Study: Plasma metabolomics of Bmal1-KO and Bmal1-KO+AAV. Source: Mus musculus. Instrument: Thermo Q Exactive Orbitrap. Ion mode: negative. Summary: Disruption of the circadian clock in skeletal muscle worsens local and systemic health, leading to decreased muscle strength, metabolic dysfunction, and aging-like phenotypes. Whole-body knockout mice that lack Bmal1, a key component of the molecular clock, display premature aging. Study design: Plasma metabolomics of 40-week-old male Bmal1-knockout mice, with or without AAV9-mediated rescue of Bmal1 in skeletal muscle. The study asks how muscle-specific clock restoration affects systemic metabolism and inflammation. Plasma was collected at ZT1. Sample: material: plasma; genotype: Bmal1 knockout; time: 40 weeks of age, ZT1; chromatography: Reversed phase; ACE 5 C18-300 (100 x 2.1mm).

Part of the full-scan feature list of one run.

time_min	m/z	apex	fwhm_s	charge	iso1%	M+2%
0.06	116.928	5.5e7	1	-	-	-
0.06	117.928	6.3e6	1	1	7	-
0.06	115.921	3.2e6	1	-	-	-
0.06	114.934	2.9e6	1	-	-	-
0.06	100.933	2.5e6	1	-	-	-
0.06	118.927	1.5e6	1	-	-	-
0.06	802.560	2.3e6	1	1	46	16
0.06	826.560	2.1e6	1	1	48	28
0.07	134.865	1.8e6	1	-	-	-
0.07	132.868	1.7e6	1	-	-	-
0.08	146.938	1.6e7	1	1	2	1
0.08	190.928	1.4e7	1	1	4	3
0.08	308.863	3.5e6	1	1	9	8
0.08	102.948	2.1e6	1	1	1	-
0.08	336.858	2.0e6	1	1	10	11
0.08	144.943	9.9e5	1	1	2	-
0.36	88.988	3.6e6	35	1	2	-
0.56	89.024	2.2e6	35	-	-	-
0.63	160.976	3.1e6	4	1	3	2
0.63	159.979	2.8e6	4	-	-	-
0.63	130.983	2.8e6	4	1	12	14
0.63	402.916	2.7e6	3	1	34	33
0.63	146.961	1.5e6	4	1	2	-
0.63	288.936	9.6e6	3	1	17	14
0.63	304.913	3.5e6	3	1	6	-
0.63	418.894	1.9e6	3	1	20	18
0.63	386.939	9.8e5	3	-	-	-
0.64	158.978	2.2e7	4	-	-	-
0.64	174.956	2.0e7	4	1	4	1
0.64	272.959	8.2e6	3	1	30	28
0.64	114.988	1.5e6	3	1	14	14
0.64	356.923	1.8e6	1	1	17	14
0.65	424.911	1.4e6	1	1	22	17
0.65	408.933	1.0e6	1	1	35	31
0.65	226.966	8.9e6	2	1	16	13
0.65	242.943	4.6e6	1	1	5	1
0.65	91.003	2.9e6	39	-	-	-
0.65	310.930	2.6e6	2	1	5	2
0.65	362.940	7.2e6	2	1	18	15
0.65	294.953	5.6e6	2	1	18	14
0.65	378.917	3.1e6	2	1	9	-
0.65	430.928	1.7e6	2	1	21	16
0.65	446.904	1.7e6	2	1	9	7
0.65	514.892	1.5e6	2	1	11	8
0.65	498.915	1.2e6	1	1	22	16
0.66	582.878	1.2e6	2	1	14	11
0.66	200.965	1.0e6	2	1	4	-
0.67	656.884	1.8e6	2	1	11	5
0.67	724.872	1.1e6	2	1	13	6
0.68	452.922	8.4e6	2	1	8	3
0.68	588.897	3.8e6	2	1	11	4
0.68	808.833	1.4e6	2	1	17	11
0.68	316.947	2.5e7	3	1	6	2
0.68	384.935	1.2e7	2	1	7	3
0.68	332.921	7.0e6	2	1	6	8
0.68	468.896	6.4e6	2	1	9	9
0.68	400.909	5.6e6	2	1	7	9
0.68	520.909	5.3e6	2	-	-	-
0.68	536.883	5.2e6	2	1	9	10
0.68	604.871	4.0e6	2	1	11	11
0.68	672.858	2.4e6	2	1	14	11
0.68	552.857	2.0e6	2	1	10	16
0.68	484.870	2.0e6	2	1	8	20
0.68	620.844	2.0e6	2	1	10	20
0.68	740.846	1.8e6	2	1	15	13
0.68	688.832	1.5e6	2	1	11	19
0.68	756.819	1.3e6	2	1	16	17
0.68	416.883	1.2e6	2	1	7	18
0.68	824.807	1.1e6	2	1	22	21
0.68	348.895	1.0e6	2	1	6	15
0.69	112.985	9.1e7	3	1	2	-
0.69	248.960	3.8e7	2	1	5	2
0.69	180.973	2.1e7	2	1	3	1
0.69	264.934	5.7e6	2	1	5	7
0.69	128.959	3.2e6	2	1	2	6
0.69	96.960	1.4e6	1	-	-	-
0.69	196.947	1.3e6	2	-	-	-
0.69	306.919	8.3e6	1	1	4	30
0.69	374.906	3.5e6	1	-	-	-
0.69	442.894	2.0e6	1	-	-	-
0.69	458.867	1.7e6	1	-	-	-
0.69	390.879	1.6e6	1	-	-	-
0.69	526.855	1.4e6	1	-	-	-
0.69	510.881	1.3e6	1	-	-	-
0.69	376.903	1.2e6	1	-	-	-
0.69	594.843	1.1e6	1	-	-	-
0.70	238.931	1.1e7	1	1	4	33
0.70	170.944	5.6e6	1	1	2	33
0.70	322.892	2.3e6	1	-	-	-
0.70	254.905	1.8e6	1	-	-	-
0.70	364.877	1.8e6	1	-	-	-
0.70	366.874	1.3e6	1	-	-	-
0.70	380.851	1.0e6	1	-	-	-
0.70	432.864	1.0e6	1	-	-	-
0.70	228.902	7.3e6	1	1	2	65
0.70	296.890	6.6e6	1	1	3	62
0.70	312.864	2.1e6	1	-	-	-
0.70	314.861	1.5e6	1	-	-	-
0.70	354.848	1.3e6	1	-	-	-
0.70	356.846	1.3e6	1	-	-	-
0.70	102.956	3.5e7	3	1	1	37
0.70	286.861	6.2e6	1	1	2	93
0.70	290.855	1.7e6	1	-	-	-
0.70	244.876	1.5e6	2	-	-	-
0.70	246.874	1.2e6	2	-	-	-
0.70	344.820	1.0e6	1	-	-	-
0.71	304.832	2.5e6	3	-	-	-
0.71	302.835	2.4e6	3	-	-	-
0.71	346.817	1.2e6	1	-	-	-
0.71	362.791	1.1e6	3	-	-	-
0.71	276.832	6.4e6	3	-	-	-
0.71	218.874	5.6e6	3	-	-	-
0.71	220.871	5.3e6	3	-	-	-
0.71	160.915	3.8e6	3	-	-	-
0.71	162.912	2.6e6	3	-	-	-
0.71	222.868	1.7e6	3	-	-	-
0.71	278.829	8.3e6	3	-	-	-
0.71	292.806	4.4e6	3	-	-	-
0.71	280.826	4.0e6	3	-	-	-
0.71	352.762	1.8e6	2	-	-	-
0.71	336.788	1.4e6	2	-	-	-
0.72	268.801	1.3e7	4	-	-	-
0.72	210.842	7.7e6	4	-	-	-
0.72	266.803	7.7e6	4	-	-	-
0.72	270.798	7.6e6	4	-	-	-
0.72	208.845	6.2e6	4	-	-	-
0.72	294.803	6.0e6	3	-	-	-
0.72	272.795	2.5e6	4	-	-	-
0.72	354.759	1.1e6	3	-	-	-
0.72	468.679	1.1e6	2	-	-	-
0.72	470.676	1.1e6	2	-	-	-
0.72	212.839	3.7e6	4	-	-	-
0.72	94.925	5.6e7	4	-	-	-
0.72	150.886	1.2e7	6	-	-	-
0.72	152.883	1.2e7	6	-	-	-
0.72	154.880	3.9e6	6	-	-	-
0.72	592.538	1.2e6	3	-	-	-
0.72	486.650	1.1e6	2	-	-	-
0.72	594.535	1.1e6	3	-	-	-
0.72	350.765	1.0e6	3	-	-	-
0.72	608.512	1.0e6	3	-	-	-
0.73	92.928	8.7e7	4	-	-	-
0.73	108.902	2.3e7	5	-	-	-
0.73	284.774	1.2e7	4	-	-	-
0.73	96.922	9.4e6	4	-	-	-
0.73	286.772	8.5e6	4	-	-	-
0.73	282.777	7.3e6	4	-	-	-
0.73	226.816	5.8e6	5	-	-	-
0.73	300.748	5.4e6	4	-	-	-
0.73	224.819	4.1e6	4	-	-	-
0.73	302.746	3.8e6	4	-	-	-
0.73	112.896	3.4e6	5	-	-	-
0.73	296.800	3.1e6	3	-	-	-
0.73	288.769	3.0e6	4	-	-	-
0.73	228.813	2.9e6	5	-	-	-
0.73	476.621	1.3e6	4	-	-	-
0.73	484.653	1.1e6	2	-	-	-
0.73	244.787	1.0e6	5	-	-	-
0.73	110.899	1.8e7	5	-	-	-
0.73	298.751	3.0e6	4	-	-	-
0.73	242.790	1.9e6	5	-	-	-
0.73	304.743	1.4e6	4	-	-	-
0.73	240.793	1.3e6	5	-	-	-
0.73	316.722	1.2e6	3	-	-	-
0.73	318.720	1.0e6	2	-	-	-
0.73	368.736	1.1e6	2	-	-	-
0.74	236.845	2.6e6	3	-	-	-
0.74	310.777	2.6e6	2	-	-	-
0.74	234.848	2.6e6	3	-	-	-
0.74	312.774	1.5e6	2	-	-	-
0.74	222.049	1.4e6	1	-	-	-
0.74	191.995	1.1e6	2	-	-	-
0.74	118.931	3.7e6	3	-	-	-
0.74	308.780	1.7e6	2	-	-	-
0.74	120.928	1.2e6	3	-	-	-
0.75	179.056	7.4e7	1	1	7	1
0.75	225.061	2.3e7	1	1	7	2
0.75	89.024	2.0e7	1	1	3	-
0.75	154.062	1.8e7	2	1	6	-
0.75	161.045	1.3e7	1	1	6	-
0.75	113.024	1.1e7	1	1	5	-
0.75	119.035	1.1e7	1	1	5	-
0.75	101.024	9.1e6	1	1	4	-
0.75	143.035	8.4e6	1	1	6	-
0.75	71.013	4.3e6	1	-	-	-
0.75	131.035	3.1e6	1	-	-	-
0.75	149.045	2.4e6	1	-	-	-
0.75	87.008	2.0e6	1	-	-	-
0.75	124.007	3.7e7	2	1	2	5
0.75	118.051	7.4e6	1	-	-	-
0.75	298.114	2.2e6	1	-	-	-
0.75	325.124	2.0e6	2	-	-	-
0.75	304.071	1.5e6	2	-	-	-
0.75	212.021	1.1e6	2	-	-	-
0.75	460.647	1.1e6	4	-	-	-
0.75	534.580	1.0e6	2	-	-	-
0.75	360.704	1.6e6	4	-	-	-
0.75	418.662	1.5e6	2	-	-	-
0.75	402.688	1.4e6	2	-	-	-
0.75	416.666	1.3e6	2	-	-	-
0.75	400.692	1.3e6	2	-	-	-
0.75	474.624	1.1e6	4	-	-	-
0.76	342.733	2.7e6	2	-	-	-
0.76	344.730	1.9e6	4	-	-	-
0.76	358.707	1.7e6	4	-	-	-
0.76	326.759	1.7e6	2	-	-	-
0.76	328.756	1.5e6	2	-	-	-
0.76	340.736	1.3e6	2	-	-	-
0.76	80.916	1.3e6	2	-	-	-
0.76	145.062	2.0e7	3	1	7	-
0.76	168.857	6.3e6	4	-	-	-
0.76	166.860	5.8e6	4	-	-	-
0.76	203.020	3.9e6	2	-	-	-
0.76	184.831	1.7e6	3	-	-	-
0.76	182.834	1.4e6	4	-	-	-
0.76	205.018	1.4e6	2	-	-	-
0.76	241.921	1.3e6	1	-	-	-
0.76	297.882	1.1e6	1	-	-	-
0.77	181.966	9.2e6	2	-	-	-
0.77	80.974	4.8e6	4	-	-	-
0.77	183.963	3.3e6	2	-	-	-
0.77	197.940	1.9e6	2	-	-	-
0.77	213.017	6.9e6	3	-	-	-
0.77	170.855	2.2e6	3	-	-	-
0.77	239.925	1.7e6	2	-	-	-
0.77	215.033	1.2e9	4	1	7	33
0.77	260.979	3.7e6	4	1	6	28
0.77	175.024	2.2e6	2	-	-	-
0.77	189.989	1.9e6	2	-	-	-
0.77	247.023	1.4e6	2	-	-	-
0.77	159.030	1.1e6	3	-	-	-
0.78	132.030	9.4e6	2	1	5	-
0.78	195.051	8.2e6	3	1	8	-
0.78	155.011	1.8e6	2	-	-	-
0.78	211.971	1.4e6	2	-	-	-
0.78	214.700	1.1e6	1	-	-	-
0.78	241.029	1.1e6	3	-	-	-
0.78	197.022	2.9e6	2	-	-	-
0.78	80.916	1.4e6	3	-	-	-
0.78	223.045	4.4e6	3	-	-	-
0.78	193.035	3.1e6	3	-	-	-
0.78	177.040	2.8e6	3	-	-	-
0.78	82.971	2.4e6	4	-	-	-
0.78	215.359	1.8e6	1	-	-	-
0.79	124.991	8.1e6	3	-	-	-
0.79	147.030	1.5e6	3	-	-	-
0.79	258.982	2.9e6	4	1	5	-
0.79	214.710	1.2e6	1	-	-	-
0.79	367.105	2.1e7	3	1	14	4
0.79	366.108	5.7e6	3	-	-	-
0.79	78.918	1.3e6	4	-	-	-
0.79	152.996	2.0e6	3	-	-	-
0.79	242.052	1.4e6	3	-	-	-
0.80	292.072	4.4e6	3	1	10	-
0.80	165.040	4.0e6	4	1	7	-
0.80	163.025	3.0e6	4	-	-	-
0.80	157.062	1.2e6	3	-	-	-
0.81	146.046	3.4e6	3	1	6	-
0.81	203.067	4.3e7	4	1	8	1
0.81	242.079	2.1e6	2	1	11	-
0.81	257.054	1.8e6	2	-	-	-
0.81	91.003	1.7e6	1	-	-	-
0.81	294.068	1.3e6	3	-	-	-
0.82	88.988	2.7e6	4	-	-	-
0.82	185.022	2.0e6	3	-	-	-
0.82	256.059	1.7e6	6	-	-	-
0.82	139.984	1.6e6	2	-	-	-
0.82	174.088	1.9e7	3	1	6	-
0.82	131.082	3.3e6	2	1	6	-
0.82	261.026	1.9e6	4	-	-	-
0.82	119.947	1.2e6	3	-	-	-
0.83	135.030	1.8e7	3	1	5	1
0.83	210.065	2.4e6	2	1	7	33
0.83	232.047	2.7e6	3	1	6	34
0.83	192.989	1.0e6	3	-	-	-
0.84	214.997	7.3e6	3	1	6	33
0.84	161.009	4.4e6	3	1	7	-
0.84	142.998	1.2e6	3	1	4	-
0.84	283.007	1.1e6	4	-	-	-
0.84	72.992	1.0e6	4	-	-	-
0.84	126.905	5.5e7	3	-	-	-
0.84	196.986	1.5e6	3	1	8	31
0.84	306.968	1.2e6	2	-	-	-
0.84	197.808	1.1e6	5	-	-	-
0.85	100.004	1.2e6	3	-	-	-
0.85	160.842	1.1e6	3	-	-	-
0.85	162.839	1.0e6	3	-	-	-
0.86	288.928	1.1e6	3	-	-	-
0.86	157.037	7.7e7	3	1	4	1
0.86	193.013	8.7e6	3	1	4	31
0.86	159.077	2.2e6	3	1	8	-
0.86	114.031	2.0e6	3	-	-	-
0.86	272.954	1.2e6	3	1	4	63
0.86	158.033	1.1e6	3	-	-	-
0.86	171.077	1.0e6	3	1	9	-
0.86	195.811	1.0e6	4	-	-	-
0.87	153.030	1.0e6	3	1	8	-
0.87	191.020	1.1e7	3	-	-	-
0.87	129.019	8.3e6	3	-	-	-
0.88	199.038	6.2e7	3	1	7	33
0.88	209.066	5.9e6	3	1	7	-
0.88	283.054	1.1e6	5	1	11	-
0.88	105.019	7.7e6	3	1	3	1
0.91	351.021	2.9e6	2	1	12	8
0.91	75.008	2.0e6	3	-	-	-
0.91	393.005	1.4e6	2	1	10	39
0.91	408.979	1.3e6	2	1	12	41
0.91	335.047	6.3e6	2	1	12	2
0.92	149.045	5.4e6	5	-	-	-
0.92	269.054	2.4e6	2	1	7	31
0.93	261.072	7.2e6	6	1	9	2
0.93	203.067	6.4e6	3	1	7	-
0.93	295.007	1.2e6	2	1	9	30
0.93	313.065	2.2e7	13	1	12	2
0.93	217.082	1.2e7	3	1	9	1
0.93	329.039	5.3e6	13	1	11	-
0.93	643.111	1.6e6	11	1	25	-
0.93	207.014	1.9e6	5	1	10	-
0.93	253.023	1.6e6	4	1	11	8
0.93	273.025	1.1e6	3	-	-	-
0.94	237.049	7.7e6	4	1	9	-
0.94	551.121	2.5e6	4	1	22	-
0.94	567.094	1.6e6	3	1	22	10
0.94	475.106	1.2e6	2	1	28	-
0.94	529.139	3.0e6	4	-	-	-
0.94	287.053	1.2e6	3	-	-	-
0.95	453.123	5.0e6	2	1	17	5
0.95	469.097	1.5e6	2	1	23	-
0.95	215.067	1.9e8	3	1	8	1
0.95	431.142	3.3e6	2	1	20	-
0.95	247.093	1.6e6	9	-	-	-
0.95	130.062	1.8e6	3	-	-	-
0.96	315.041	1.3e7	4	1	11	2
0.96	88.040	1.5e6	4	-	-	-
0.96	201.088	1.2e6	7	-	-	-
0.96	343.994	8.1e6	4	1	14	-
0.97	291.083	6.4e8	7	1	11	2
0.97	583.173	2.8e6	7	1	22	7
0.97	627.137	2.5e6	12	1	25	-
0.97	273.073	1.1e6	7	1	23	-
0.99	335.047	8.6e6	5	1	11	-
0.99	152.986	2.4e6	3	-	-	-
1.00	132.030	4.3e6	3	1	5	-
1.00	352.996	1.6e6	4	-	-	-
1.01	210.992	1.3e6	4	1	5	-
1.01	452.187	1.5e6	3	1	22	-
1.01	226.996	1.2e6	2	-	-	-
1.01	119.035	2.4e7	4	1	5	1
1.01	163.025	1.8e6	5	1	8	-
1.02	621.129	2.7e6	10	-	-	-
1.02	606.158	2.5e6	10	1	25	-
1.03	458.108	5.7e6	2	1	20	7
1.03	166.018	2.1e7	3	1	4	4
1.03	605.155	1.1e7	10	-	-	-
1.03	389.050	2.3e6	9	-	-	-
1.04	87.008	1.4e7	6	1	3	-
1.04	919.227	1.1e6	8	-	-	-
1.05	102.019	4.4e6	3	1	4	-
1.05	173.093	1.7e6	4	1	9	-
1.07	196.028	2.4e6	3	1	5	6
1.08	88.987	3.7e6	16	-	-	-
1.08	351.021	1.4e6	6	1	12	-
1.08	231.941	1.1e6	3	-	-	-
1.09	173.056	1.3e6	3	1	8	-
1.10	92.927	1.0e6	4	-	-	-
1.10	144.030	1.1e6	6	1	5	-
1.13	133.014	6.1e7	5	1	4	1
1.13	115.004	7.3e6	5	1	5	-
1.13	190.973	1.3e6	3	1	6	31
1.13	88.987	2.9e6	1	-	-	-
1.14	88.988	3.4e6	1	-	-	-
1.16	146.046	3.4e6	3	1	6	-
1.17	160.025	6.0e7	5	1	5	1
1.17	116.035	4.6e6	5	1	4	-
1.17	124.991	1.9e6	3	-	-	-
1.17	102.956	1.1e6	9	-	-	-
1.17	184.059	1.1e6	4	-	-	-
1.17	452.119	1.3e6	6	1	18	35
1.17	92.928	1.1e6	6	-	-	-
1.17	196.072	9.8e5	3	1	9	-
1.18	191.019	4.2e6	3	1	6	2
1.19	228.081	7.6e6	3	1	12	5
1.19	264.058	3.1e6	3	1	9	39
1.19	91.003	3.0e6	27	-	-	-
1.19	125.018	9.1e6	3	1	6	5
1.19	169.007	1.8e6	3	1	7	5
1.19	116.072	4.2e6	4	-	-	-
1.20	152.986	1.2e6	3	1	4	5
1.20	112.985	5.3e7	3	1	2	1
1.21	163.061	2.1e6	3	1	7	-
1.21	119.035	6.8e6	3	1	5	1
1.23	103.003	2.2e6	3	1	3	-
1.23	102.956	1.1e6	3	-	-	-
1.24	88.988	3.8e6	8	-	-	-
1.25	155.010	6.4e6	3	1	6	-
1.26	146.983	4.3e6	2	1	3	32
1.26	111.020	2.8e6	4	1	5	-
1.27	269.087	3.7e6	6	1	13	-
1.27	203.103	2.5e6	2	1	9	-
1.27	116.035	9.2e6	4	1	5	-
